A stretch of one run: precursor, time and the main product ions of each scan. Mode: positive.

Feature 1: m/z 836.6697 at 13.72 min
x = [142.136,836.657,836.665,836.674]
int = [3,81,100,85]

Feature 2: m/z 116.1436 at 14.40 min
x = [74.098,116.143]
int = [12,100]

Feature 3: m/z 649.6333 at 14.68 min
x = [631.591,631.601,631.608,631.619,631.633,631.647,649.624,649.631,649.642]
int = [25,54,68,81,53,21,79,79,100]

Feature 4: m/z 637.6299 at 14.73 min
x = [619.591,619.602,619.609,619.619,619.626,619.633,637.629,637.639]
int = [27,27,68,100,73,68,95,73]

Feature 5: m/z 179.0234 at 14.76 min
x = [120.973,120.981,120.986,137.995,137.998,138.003,161.995,179.022]
int = [66,45,45,34,77,45,34,100]

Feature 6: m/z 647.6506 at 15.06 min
x = [647.470,647.506,647.521,647.535,647.567,647.578,647.589,647.596,647.621,647.636,647.646,647.657,647.664,647.675,647.704]
int = [16,23,12,20,16,16,16,28,28,100,81,52,61,39,12]

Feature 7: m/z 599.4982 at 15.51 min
x = [597.642,599.495,599.505]
int = [5,72,100]

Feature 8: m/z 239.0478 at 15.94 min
x = [137.998,138.001,161.998,179.026,179.031,180.993,239.045]
int = [34,26,16,100,47,26,74]

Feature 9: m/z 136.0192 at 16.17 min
x = [73.069,74.073,77.043,88.024,109.011,119.082,121.091,136.019]
int = [10,10,10,10,10,10,10,100]

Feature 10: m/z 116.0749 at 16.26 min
x = [72.083,74.099]
int = [5,100]

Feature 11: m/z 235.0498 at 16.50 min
x = [134.004,175.018,175.024,175.028,235.052]
int = [20,20,80,67,100]

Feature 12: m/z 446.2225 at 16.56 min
x = [59.062,405.220,429.381,430.105,446.223,446.229]
int = [9,9,9,9,29,100]

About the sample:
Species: Homo sapiens
Preparation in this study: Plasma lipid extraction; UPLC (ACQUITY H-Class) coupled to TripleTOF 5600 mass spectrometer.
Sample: clinical group: healthy control; material: plasma
Title: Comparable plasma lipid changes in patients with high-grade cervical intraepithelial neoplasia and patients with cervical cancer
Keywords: Cervical cancer, Lipid metabolism
Accession: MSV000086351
